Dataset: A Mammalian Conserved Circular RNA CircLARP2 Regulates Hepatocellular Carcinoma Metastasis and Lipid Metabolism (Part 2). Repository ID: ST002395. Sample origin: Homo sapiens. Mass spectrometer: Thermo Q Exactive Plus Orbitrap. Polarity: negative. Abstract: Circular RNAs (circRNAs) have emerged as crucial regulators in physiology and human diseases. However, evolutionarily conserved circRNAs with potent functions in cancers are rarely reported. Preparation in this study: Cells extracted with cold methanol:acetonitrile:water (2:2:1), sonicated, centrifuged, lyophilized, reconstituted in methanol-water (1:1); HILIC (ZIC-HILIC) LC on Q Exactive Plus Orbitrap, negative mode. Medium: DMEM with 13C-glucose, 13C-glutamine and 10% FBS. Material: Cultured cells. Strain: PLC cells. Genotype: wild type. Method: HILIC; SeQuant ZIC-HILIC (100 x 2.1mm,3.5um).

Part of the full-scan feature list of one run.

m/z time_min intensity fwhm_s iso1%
945.311 0.58 7.0e5 1 -
884.808 0.58 6.2e5 1 60
863.820 0.58 4.7e5 2 -
741.349 0.58 3.9e5 2 -
371.024 0.58 3.5e5 2 -
754.850 0.58 3.3e5 2 -
554.856 0.58 3.1e5 2 -
416.883 0.58 2.5e5 1 -
605.849 0.58 2.1e5 2 -
143.892 0.58 1.9e5 2 -
484.870 0.58 7.9e5 1 -
816.822 0.58 6.2e5 1 -
775.342 0.58 4.7e5 1 -
690.832 0.58 3.8e5 1 -
622.844 0.58 3.4e5 1 -
664.872 0.58 3.3e5 1 -
840.786 0.58 3.3e5 2 -
803.820 0.58 2.7e5 2 -
706.853 0.58 2.2e5 2 -
973.789 0.58 2.1e5 2 -
122.985 0.59 3.4e5 2 -
761.839 0.59 3.2e5 1 -
594.843 0.59 1.1e6 1 -
526.855 0.59 1.1e6 1 -
648.854 0.59 1.1e6 1 -
219.050 0.59 9.3e5 1 -
716.841 0.59 9.3e5 1 -
730.818 0.59 8.1e5 1 -
390.880 0.59 5.7e5 1 -
322.893 0.59 3.9e5 1 -
191.995 0.59 3.2e5 2 -
118.051 0.59 1.1e6 1 -
225.061 0.59 1.0e6 1 -
176.009 0.59 8.2e5 1 -
179.056 0.59 5.6e5 1 -
208.037 0.60 1.0e6 2 -
336.788 0.60 7.2e5 1 -
454.703 0.60 6.4e5 1 -
369.078 0.60 5.0e5 1 -
215.868 0.60 2.6e5 1 -
345.090 0.60 2.1e5 2 -
286.772 0.60 1.1e6 1 -
393.908 0.60 1.1e6 1 -
167.837 0.60 1.1e6 1 -
194.002 0.60 1.0e6 2 -
138.860 0.60 1.0e6 2 -
404.879 0.60 1.0e6 1 -
127.870 0.60 9.5e5 2 -
282.778 0.60 8.9e5 1 -
227.993 0.60 8.8e5 1 -
215.984 0.60 8.5e5 1 -
391.911 0.60 8.3e5 1 -
171.038 0.60 8.0e5 2 -
286.955 0.60 7.8e5 1 -
206.011 0.60 6.7e5 2 -
246.977 0.60 6.6e5 1 -
132.068 0.60 6.5e5 2 -
273.943 0.60 6.3e5 1 -
214.048 0.60 6.2e5 3 -
245.090 0.60 6.0e5 2 -
395.905 0.60 5.9e5 1 -
274.792 0.60 5.9e5 1 -
172.041 0.60 5.7e5 2 -
287.958 0.60 5.5e5 1 -
154.062 0.60 5.5e5 2 -
350.914 0.60 5.2e5 1 -
102.056 0.60 5.2e5 2 -
304.936 0.60 5.2e5 1 -
231.997 0.60 5.0e5 1 -
283.945 0.60 5.0e5 1 -
221.060 0.60 5.0e5 3 -
325.114 0.60 5.0e5 2 -
347.096 0.60 4.5e5 1 -
168.836 0.60 4.5e5 1 -
130.062 0.60 4.4e5 2 -
289.955 0.60 4.4e5 1 -
342.733 0.60 4.3e5 1 -
285.942 0.60 4.1e5 1 -
195.999 0.60 3.9e5 1 -
357.839 0.60 3.9e5 1 -
183.963 0.60 3.8e5 1 -
153.868 0.60 3.7e5 3 -
314.095 0.60 3.5e5 2 -
243.042 0.60 3.2e5 3 -
210.015 0.60 3.1e5 2 -
208.008 0.60 2.9e5 1 -
172.830 0.60 2.8e5 2 -
145.062 0.60 2.8e5 2 -
229.990 0.60 2.7e5 1 -
298.059 0.60 2.7e5 1 -
192.999 0.60 2.6e5 2 -
248.974 0.60 2.6e5 1 -
170.034 0.60 2.5e5 2 -
213.977 0.60 2.4e5 1 -
272.007 0.60 2.3e5 1 -
379.082 0.60 2.3e5 3 -
129.039 0.60 2.2e5 3 -
226.001 0.60 2.1e5 1 -
346.911 0.60 2.1e5 1 -
250.060 0.60 1.9e5 3 -
